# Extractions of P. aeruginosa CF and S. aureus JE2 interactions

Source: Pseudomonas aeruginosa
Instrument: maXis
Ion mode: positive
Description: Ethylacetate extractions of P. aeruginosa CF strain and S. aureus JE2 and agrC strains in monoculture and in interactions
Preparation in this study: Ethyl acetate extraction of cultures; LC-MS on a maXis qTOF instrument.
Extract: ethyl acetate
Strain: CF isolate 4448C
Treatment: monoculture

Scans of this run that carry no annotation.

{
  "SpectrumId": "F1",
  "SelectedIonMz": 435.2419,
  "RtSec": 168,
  "mz": [64.0269, 133.0799, 135.0687, 188.0921, 191.1038, 194.1059, 203.1517, 221.1823, 224.0746, 225.0529, 233.7643, 236.9918, 264.1481, 267.1038, 282.2050, 294.0350, 319.0776, 320.8256, 321.1219, 323.1326, 337.7772, 346.4203, 364.2241, 368.8727, 371.1085, 372.3095, 387.4370, 392.8265, 395.0782, 400.0744, 407.2158, 412.8498, 425.0461, 432.2115, 433.2288, 435.2433],
  "i": [90, 64, 71, 69, 64, 261, 74, 66, 76, 84, 81, 61, 74, 64, 69, 92, 68, 92, 172, 74, 60, 69, 63, 77, 63, 113, 61, 72, 95, 72, 63, 66, 77, 60, 145, 999]
}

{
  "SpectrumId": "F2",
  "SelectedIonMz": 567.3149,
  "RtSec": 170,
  "mz": [61.9840, 143.9918, 149.0460, 184.0470, 187.0535, 190.9855, 208.2554, 220.0855, 224.1193, 258.9852, 261.1324, 264.8538, 267.1603, 268.1581, 270.1237, 275.0558, 281.9276, 303.0860, 321.0467, 321.1220, 322.1190, 326.6770, 337.0753, 348.8398, 349.2079, 378.0728, 383.8257, 472.1059, 494.1214, 497.4628, 498.3866, 510.3428, 513.3641, 563.6601, 565.3005, 567.3155],
  "i": [60, 77, 107, 91, 71, 80, 76, 72, 71, 68, 87, 79, 71, 72, 76, 65, 87, 80, 61, 999, 79, 61, 107, 76, 68, 61, 71, 60, 65, 63, 60, 66, 71, 63, 135, 731]
}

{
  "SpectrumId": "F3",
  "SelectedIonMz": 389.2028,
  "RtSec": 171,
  "mz": [144.0563, 147.1085, 148.1120, 152.0398, 159.0067, 171.0154, 171.0363, 175.1366, 177.1097, 184.0362, 188.0702, 209.0288, 217.0607, 223.0302, 227.0398, 245.1215, 253.1760, 261.1324, 273.9808, 275.8453, 276.0238, 290.8765, 302.2793, 306.1115, 313.9721, 318.0759, 319.0634, 321.1188, 322.0888, 347.1493, 350.8499, 354.8839, 365.2960, 369.6721, 387.1824, 389.2021],
  "i": [85, 89, 68, 70, 83, 89, 74, 78, 82, 99, 89, 82, 93, 82, 78, 82, 74, 104, 72, 102, 85, 91, 76, 82, 83, 85, 78, 252, 102, 76, 85, 70, 70, 82, 80, 999]
}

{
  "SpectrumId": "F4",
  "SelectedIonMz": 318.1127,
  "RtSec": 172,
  "mz": [87.0100, 95.0045, 98.9724, 105.0628, 110.0076, 111.0202, 113.0172, 119.0135, 120.0244, 132.0224, 134.0195, 135.0225, 135.0780, 138.0200, 139.0225, 141.0257, 147.0689, 151.0231, 156.0315, 157.1871, 162.0281, 171.0128, 178.0087, 181.1211, 184.0437, 198.9582, 234.1418, 241.9194, 251.0759, 253.0773, 270.9977, 286.8782, 293.9873, 300.3756, 316.1606, 318.1080],
  "i": [140, 162, 177, 147, 281, 122, 130, 167, 135, 234, 122, 130, 169, 145, 239, 140, 145, 127, 281, 159, 127, 125, 127, 122, 999, 120, 130, 122, 244, 135, 117, 157, 120, 120, 145, 122]
}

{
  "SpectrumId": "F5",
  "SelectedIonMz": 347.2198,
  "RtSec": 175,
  "mz": [70.0233, 78.9676, 101.9466, 105.0689, 135.0410, 174.1451, 185.0799, 202.0639, 212.0900, 213.9753, 220.0737, 235.9757, 242.0556, 245.1869, 245.9479, 249.1451, 265.1778, 270.8864, 280.8725, 282.9711, 283.1553, 284.0099, 284.9936, 285.9755, 290.8052, 293.9019, 300.1226, 311.0234, 323.9202, 324.1387, 336.8451, 341.3419, 345.1166, 345.1497, 345.6786, 347.2191],
  "i": [48, 50, 42, 42, 50, 41, 44, 44, 46, 48, 49, 40, 44, 44, 45, 45, 44, 50, 40, 46, 48, 42, 64, 41, 44, 44, 54, 76, 46, 50, 43, 40, 44, 49, 57, 999]
}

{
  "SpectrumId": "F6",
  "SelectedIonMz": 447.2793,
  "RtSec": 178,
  "mz": [133.0753, 153.1018, 162.1007, 179.1044, 187.1270, 195.1030, 215.1239, 224.1134, 232.0967, 239.9793, 249.1576, 262.9075, 271.9356, 273.0362, 279.1906, 296.8985, 313.1928, 315.8719, 318.9710, 331.1564, 342.8254, 346.9614, 359.2276, 374.7983, 378.0147, 383.1203, 388.8369, 398.3327, 403.1790, 410.6771, 423.8857, 432.2281, 432.5178, 434.2165, 445.1816, 447.2784],
  "i": [61, 69, 67, 58, 63, 62, 56, 75, 56, 92, 58, 69, 68, 54, 56, 61, 57, 62, 56, 58, 66, 84, 66, 61, 63, 57, 61, 56, 92, 54, 54, 62, 75, 72, 79, 999]
}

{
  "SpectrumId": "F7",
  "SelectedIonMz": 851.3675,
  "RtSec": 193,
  "mz": [54.0408, 210.1554, 306.8397, 318.3599, 346.2092, 373.9742, 375.0141, 398.8969, 418.7058, 428.7964, 435.6817, 437.1799, 438.1868, 439.1878, 439.4911, 519.0436, 547.1829, 565.1826, 611.2422, 629.6587, 685.8756, 695.6835, 708.6729, 709.8867, 760.6678, 778.9620, 806.9833, 812.0968, 812.7832, 826.1319],
  "i": [43, 44, 42, 42, 44, 41, 38, 41, 47, 42, 38, 999, 230, 116, 46, 59, 39, 65, 40, 42, 59, 59, 42, 55, 39, 50, 38, 55, 64, 43]
}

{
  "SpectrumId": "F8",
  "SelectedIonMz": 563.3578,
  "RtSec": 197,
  "mz": [122.0806, 143.0000, 146.1156, 147.0747, 162.1058, 221.7984, 231.1154, 236.1194, 241.0380, 241.1091, 252.1321, 255.8240, 256.9171, 259.0589, 277.1624, 290.8833, 306.9373, 356.8813, 363.8367, 374.7828, 408.4055, 435.6734, 436.4256, 437.1815, 439.1801, 441.8140, 443.8075, 453.1389, 480.1181, 481.9558, 482.4628, 482.9656, 494.5684, 515.9603, 518.7670, 563.3582],
  "i": [50, 54, 61, 49, 44, 72, 45, 57, 43, 42, 61, 55, 43, 45, 49, 50, 47, 43, 61, 52, 48, 43, 47, 65, 157, 66, 54, 48, 46, 48, 47, 56, 46, 45, 52, 999]
}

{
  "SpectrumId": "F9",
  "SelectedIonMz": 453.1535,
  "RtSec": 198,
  "mz": [117.0924, 119.0756, 147.0166, 164.9921, 165.0228, 200.8974, 205.0169, 238.1514, 243.1499, 254.0064, 294.8581, 316.8383, 331.1158, 348.2452, 358.8354, 369.1862, 374.8368, 374.8830, 377.0905, 378.9479, 380.0334, 396.0876, 423.1484, 424.8245, 425.1076, 427.1536, 432.7247, 433.8557, 440.4763, 450.2499, 451.1626, 453.1545],
  "i": [73, 111, 54, 52, 47, 51, 66, 67, 50, 60, 47, 47, 54, 49, 62, 62, 59, 47, 59, 55, 84, 52, 59, 67, 62, 49, 56, 56, 55, 67, 153, 999]
}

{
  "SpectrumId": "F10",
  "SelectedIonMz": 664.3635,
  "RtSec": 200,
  "mz": [116.9955, 118.0960, 209.2360, 218.8589, 244.1666, 244.2156, 245.1646, 245.2555, 246.1705, 247.1765, 249.1451, 252.7993, 266.2289, 275.0822, 305.1164, 323.6731, 325.2325, 354.8427, 369.2169, 384.8636, 385.1370, 391.8292, 392.4203, 422.1582, 437.1794, 438.0986, 438.1837, 438.9822, 439.1834, 440.1965, 440.8452, 499.1333, 509.9877, 539.3571, 585.3934, 603.9864],
  "i": [26, 20, 21, 29, 46, 22, 101, 29, 47, 19, 27, 21, 21, 24, 22, 25, 19, 24, 29, 19, 27, 20, 23, 19, 999, 26, 304, 19, 76, 36, 19, 19, 30, 27, 22, 19]
}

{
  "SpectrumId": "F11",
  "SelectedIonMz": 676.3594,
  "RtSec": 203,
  "mz": [77.9468, 83.9245, 129.0787, 133.0983, 224.1193, 236.0858, 243.0816, 246.7664, 258.1798, 259.1792, 260.1549, 260.9909, 262.1666, 282.9912, 303.1222, 312.7000, 339.0183, 340.8714, 369.1901, 394.2004, 399.2388, 402.2429, 436.1180, 437.1774, 437.2773, 438.1844, 439.1884, 453.1431, 462.8199, 498.7421, 505.7760, 564.0428, 583.0314, 583.0795, 633.7004, 646.6974],
  "i": [20, 17, 17, 19, 21, 25, 16, 16, 41, 39, 187, 17, 44, 22, 22, 17, 18, 21, 25, 19, 19, 18, 20, 999, 24, 294, 36, 22, 24, 19, 21, 20, 21, 18, 19, 19]
}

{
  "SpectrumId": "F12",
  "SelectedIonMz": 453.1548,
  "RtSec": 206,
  "mz": [163.0015, 228.2560, 237.2125, 240.0286, 241.0411, 241.8668, 260.8655, 263.7504, 281.0660, 354.9176, 359.2162, 363.9924, 364.0873, 365.1781, 367.1127, 374.1628, 375.2299, 384.0129, 394.7974, 398.3207, 399.7997, 402.9417, 407.1475, 431.9550, 451.1675, 453.1539],
  "i": [85, 64, 87, 60, 89, 60, 84, 72, 59, 64, 69, 67, 62, 60, 70, 80, 74, 70, 77, 64, 79, 74, 60, 100, 55, 999]
}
